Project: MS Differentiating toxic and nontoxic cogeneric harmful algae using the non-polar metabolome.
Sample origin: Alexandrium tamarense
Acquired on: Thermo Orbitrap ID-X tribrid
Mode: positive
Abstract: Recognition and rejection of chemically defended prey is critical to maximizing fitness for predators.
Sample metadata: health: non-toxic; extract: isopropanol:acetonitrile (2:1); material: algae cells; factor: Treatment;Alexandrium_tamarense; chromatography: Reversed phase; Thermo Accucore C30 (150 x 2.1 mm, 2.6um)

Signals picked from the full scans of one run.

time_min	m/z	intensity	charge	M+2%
3.20	642.473	7.9e5	-	-
3.20	670.504	7.6e5	-	-
3.20	860.625	7.5e5	-	-
3.20	848.604	5.1e5	1	-
3.20	914.651	4.6e5	1	-
3.20	1555.021	4.5e5	-	-
3.20	392.288	4.2e5	-	-
3.21	738.515	2.1e6	1	-
3.21	1116.668	9.4e5	1	-
3.21	611.467	8.0e5	1	-
3.21	770.557	8.0e5	1	-
3.21	643.476	5.5e5	-	-
3.21	850.251	4.5e5	1	-
3.21	906.565	4.2e5	-	-
3.23	860.605	8.5e5	-	-
3.23	1021.592	3.8e5	-	-
3.25	838.619	2.8e6	-	-
3.25	762.588	1.1e6	1	-
3.25	728.567	7.7e5	-	-
3.25	879.978	7.0e5	-	-
3.25	913.532	4.3e5	-	-
3.26	839.623	2.4e6	1	-
3.26	1766.182	1.3e6	1	67
3.26	865.321	7.9e5	-	-
3.26	880.993	5.1e5	-	-
3.26	866.310	5.1e5	-	-
3.26	377.284	7.9e5	-	-
3.28	173.449	1.3e6	-	-
3.28	778.714	8.9e5	-	-
3.28	1666.151	8.4e5	1	-
3.28	779.729	6.2e5	-	-
3.28	767.493	5.5e5	-	-
3.28	810.529	5.1e5	-	-
3.29	766.504	9.8e5	-	-
3.30	1425.007	3.6e6	1	40
3.30	1566.119	2.2e6	-	-
3.30	740.546	1.5e6	-	-
3.31	1567.123	3.5e6	1	-
3.31	173.448	1.7e6	-	-
3.31	746.557	1.7e6	1	-
3.31	620.510	9.1e5	-	-
3.31	1850.596	6.3e5	-	-
3.31	193.268	4.2e5	-	-
3.32	636.520	8.2e5	-	-
3.32	754.562	5.6e5	-	-
3.32	808.524	5.1e5	-	-
3.32	795.056	4.4e5	-	-
3.33	855.594	1.6e6	1	-
3.33	741.550	1.0e6	-	-
3.33	465.514	8.0e5	-	-
3.33	607.436	6.9e5	-	-
3.34	816.598	3.2e6	1	-
3.34	716.567	1.7e6	1	-
3.34	698.499	1.4e6	1	-
3.34	1401.986	1.3e6	-	-
3.34	862.542	8.0e5	1	-
3.34	1400.982	7.4e5	-	-
3.34	736.513	6.1e5	1	-
3.35	740.531	3.3e6	1	13
3.35	834.540	2.8e6	1	-
3.36	816.562	1.1e6	1	-
3.36	640.515	8.9e5	-	-
3.36	652.494	7.9e5	1	-
3.36	629.418	7.7e5	1	-
3.36	1446.954	5.5e5	1	44
3.37	745.487	1.1e6	1	-
3.37	824.646	8.7e5	1	-
3.37	536.588	6.4e5	1	-
3.37	684.541	3.9e5	-	-
3.37	836.603	7.3e5	1	-
3.37	928.599	6.1e5	1	-
3.37	712.572	5.6e5	-	-
3.37	668.546	4.6e5	1	-
3.37	589.482	4.5e5	-	-
3.38	1068.668	6.8e5	1	-
3.38	652.551	6.1e5	-	-
3.38	604.551	5.5e5	1	-
3.38	814.583	5.1e5	1	-
3.38	628.614	3.9e5	-	-
3.38	734.750	3.9e5	-	-
3.39	811.497	2.5e6	1	13
3.39	562.504	1.2e6	1	-
3.39	834.573	6.1e5	1	-
3.39	624.520	5.2e5	1	-
3.40	954.615	8.5e5	1	-
3.40	539.428	7.2e5	1	-
3.40	1185.923	6.6e5	1	51
3.40	455.468	5.7e5	-	-
3.40	686.520	3.8e5	-	-
3.41	470.504	2.4e6	1	-
3.41	1212.213	2.2e6	1	41
3.41	512.551	8.0e5	1	-
3.41	835.641	7.7e5	1	-
3.41	859.539	6.7e5	1	-
3.41	833.479	5.8e5	-	-
3.41	894.944	5.1e5	1	-
3.41	589.483	4.6e5	1	-
3.42	854.584	2.9e6	1	-
3.42	441.453	2.5e6	1	-
3.42	880.928	1.9e6	1	22
